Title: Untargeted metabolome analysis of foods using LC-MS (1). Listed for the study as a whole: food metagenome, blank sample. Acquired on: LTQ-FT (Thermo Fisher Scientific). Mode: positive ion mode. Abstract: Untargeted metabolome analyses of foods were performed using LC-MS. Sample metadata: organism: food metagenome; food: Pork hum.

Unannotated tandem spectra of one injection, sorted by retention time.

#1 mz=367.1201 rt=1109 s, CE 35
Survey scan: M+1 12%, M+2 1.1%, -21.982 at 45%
205.034, 999

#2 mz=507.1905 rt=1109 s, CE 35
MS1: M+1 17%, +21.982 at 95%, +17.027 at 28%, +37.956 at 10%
164.877, 40 / 183.006, 261 / 344.769, 999 / 367.303, 539 / 458.496, 37 / 489.259, 37

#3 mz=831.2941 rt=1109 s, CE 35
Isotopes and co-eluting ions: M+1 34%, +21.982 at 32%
290.373, 999 / 372.219, 410

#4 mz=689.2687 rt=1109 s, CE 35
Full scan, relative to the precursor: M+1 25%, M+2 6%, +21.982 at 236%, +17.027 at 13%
347.328, 49 / 367.243, 161 / 509.359, 227 / 529.308, 999

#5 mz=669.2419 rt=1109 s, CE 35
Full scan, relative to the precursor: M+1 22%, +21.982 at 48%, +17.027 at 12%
518.971, 821 / 572.076, 999 / 611.542, 140 / 652.159, 212

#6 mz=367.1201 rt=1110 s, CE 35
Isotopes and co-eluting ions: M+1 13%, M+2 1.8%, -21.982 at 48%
205.082, 999

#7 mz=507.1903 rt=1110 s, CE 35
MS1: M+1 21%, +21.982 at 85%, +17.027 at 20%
182.887, 448 / 234.850, 38 / 344.902, 999 / 367.142, 495 / 377.062, 55 / 409.312, 70 / 445.373, 31 / 470.767, 81 / 498.397, 75

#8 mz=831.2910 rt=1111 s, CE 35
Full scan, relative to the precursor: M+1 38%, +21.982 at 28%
367.423, 221 / 485.001, 129 / 487.208, 999 / 489.169, 45 / 683.442, 233

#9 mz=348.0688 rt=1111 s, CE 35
109.939, 62 / 118.987, 92 / 136.091, 47 / 137.038, 999 / 210.869, 50 / 233.026, 176 / 252.271, 36 / 259.207, 77 / 339.747, 32

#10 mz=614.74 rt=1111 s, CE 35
271.117, 999 / 425.212, 314 / 433.126, 390 / 453.044, 170 / 467.139, 542 / 496.955, 74 / 523.095, 710 / 579.306, 321 / 596.559, 201

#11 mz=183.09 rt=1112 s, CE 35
129.011, 99 / 141.935, 45 / 146.907, 451 / 164.912, 999

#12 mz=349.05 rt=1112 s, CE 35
109.944, 48 / 119.137, 86 / 137.014, 999 / 233.036, 190

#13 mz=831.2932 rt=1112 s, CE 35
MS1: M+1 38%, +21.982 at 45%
367.271, 274 / 368.105, 139 / 485.029, 361 / 487.066, 999 / 733.062, 161 / 782.050, 234 / 795.047, 56

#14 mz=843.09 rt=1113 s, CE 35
335.073, 432 / 368.250, 287 / 392.292, 106 / 660.093, 999 / 744.550, 516 / 823.995, 870 / 825.208, 625

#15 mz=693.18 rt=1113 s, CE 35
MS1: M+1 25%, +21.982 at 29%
348.993, 999 / 367.063, 188 / 420.399, 86 / 508.962, 127 / 510.499, 280 / 511.351, 174 / 512.262, 44 / 528.351, 44 / 530.250, 632 / 531.053, 175

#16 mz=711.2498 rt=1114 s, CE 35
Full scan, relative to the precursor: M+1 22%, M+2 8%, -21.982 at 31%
367.122, 999 / 694.888, 53

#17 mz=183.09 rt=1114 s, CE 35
129.019, 104 / 141.854, 71 / 146.911, 465 / 164.918, 999

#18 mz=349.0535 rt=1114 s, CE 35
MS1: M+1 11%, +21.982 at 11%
119.001, 109 / 137.059, 999 / 233.031, 243

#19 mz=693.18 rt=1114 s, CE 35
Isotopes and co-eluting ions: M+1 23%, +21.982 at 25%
348.978, 999 / 367.156, 52 / 441.016, 34 / 509.268, 128 / 510.319, 57 / 529.304, 172 / 530.335, 195 / 531.300, 33 / 664.158, 33

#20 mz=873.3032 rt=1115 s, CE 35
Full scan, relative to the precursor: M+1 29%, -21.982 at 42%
529.064, 114 / 535.581, 999 / 550.447, 133 / 597.181, 70 / 699.478, 317 / 748.061, 508 / 775.103, 411 / 812.749, 139 / 837.024, 185 / 854.986, 781

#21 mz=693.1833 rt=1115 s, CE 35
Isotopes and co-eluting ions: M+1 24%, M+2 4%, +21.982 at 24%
349.046, 999 / 367.903, 59 / 510.380, 114 / 529.319, 68 / 530.394, 107 / 557.194, 54 / 562.835, 37

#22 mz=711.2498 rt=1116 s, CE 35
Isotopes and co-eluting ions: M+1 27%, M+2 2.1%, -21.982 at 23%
367.180, 999

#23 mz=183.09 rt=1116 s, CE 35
128.882, 99 / 141.898, 57 / 146.833, 535 / 164.898, 999

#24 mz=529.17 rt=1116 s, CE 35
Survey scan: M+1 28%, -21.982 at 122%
205.127, 43 / 347.137, 343 / 348.106, 36 / 367.214, 999 / 368.259, 78

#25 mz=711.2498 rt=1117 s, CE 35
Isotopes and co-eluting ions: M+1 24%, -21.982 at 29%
367.267, 999

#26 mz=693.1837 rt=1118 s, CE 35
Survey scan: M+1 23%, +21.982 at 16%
234.060, 66 / 261.319, 43 / 348.940, 999 / 350.054, 619 / 367.261, 96 / 368.100, 48 / 531.373, 64 / 675.941, 153

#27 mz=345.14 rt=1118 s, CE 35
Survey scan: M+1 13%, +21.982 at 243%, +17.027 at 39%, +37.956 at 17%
123.160, 39 / 147.028, 155 / 155.901, 79 / 171.114, 47 / 180.071, 45 / 182.949, 511 / 188.937, 57 / 229.222, 57 / 229.991, 31 / 267.268, 61 / 269.297, 123 / 270.052, 101 / 285.278, 142 / 315.283, 42 / 328.058, 102 / 336.201, 222 / 338.987, 999

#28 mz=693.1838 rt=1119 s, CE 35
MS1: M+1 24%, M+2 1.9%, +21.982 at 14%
349.129, 999 / 350.185, 595 / 530.220, 35 / 532.297, 61 / 676.222, 101

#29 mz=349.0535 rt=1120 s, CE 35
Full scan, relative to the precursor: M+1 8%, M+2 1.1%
109.891, 38 / 119.023, 91 / 119.919, 45 / 136.940, 881 / 138.027, 999 / 233.254, 71 / 234.084, 394

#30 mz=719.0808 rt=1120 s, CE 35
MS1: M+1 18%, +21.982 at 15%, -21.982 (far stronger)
371.082, 999

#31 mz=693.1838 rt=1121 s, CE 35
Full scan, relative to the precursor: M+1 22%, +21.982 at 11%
349.075, 999 / 350.096, 303

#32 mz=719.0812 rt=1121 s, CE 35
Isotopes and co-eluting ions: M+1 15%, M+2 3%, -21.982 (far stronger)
371.082, 999

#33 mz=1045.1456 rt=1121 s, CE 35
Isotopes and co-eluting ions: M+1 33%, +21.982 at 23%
697.081, 999

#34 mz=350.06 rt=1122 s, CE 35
119.089, 99 / 120.044, 30 / 137.094, 999 / 138.053, 964 / 234.021, 586

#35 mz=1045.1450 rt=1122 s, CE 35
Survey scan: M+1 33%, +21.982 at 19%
348.877, 39 / 484.910, 46 / 697.038, 999

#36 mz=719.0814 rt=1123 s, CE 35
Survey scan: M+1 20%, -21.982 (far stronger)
371.046, 999

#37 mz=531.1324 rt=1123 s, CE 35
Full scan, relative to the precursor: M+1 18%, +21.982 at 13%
347.231, 65 / 348.969, 999 / 367.158, 283 / 368.161, 239 / 369.192, 160 / 416.181, 49

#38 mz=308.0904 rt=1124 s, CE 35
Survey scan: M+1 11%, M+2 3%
162.002, 238 / 178.932, 999 / 233.106, 167 / 290.063, 53 / 290.978, 36

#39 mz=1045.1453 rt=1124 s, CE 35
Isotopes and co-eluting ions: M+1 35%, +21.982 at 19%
533.703, 195 / 561.047, 36 / 638.980, 126 / 681.610, 109 / 697.065, 999 / 873.718, 52 / 1008.703, 67

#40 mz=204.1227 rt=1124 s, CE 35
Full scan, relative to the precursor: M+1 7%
84.904, 559 / 144.099, 83 / 144.994, 999
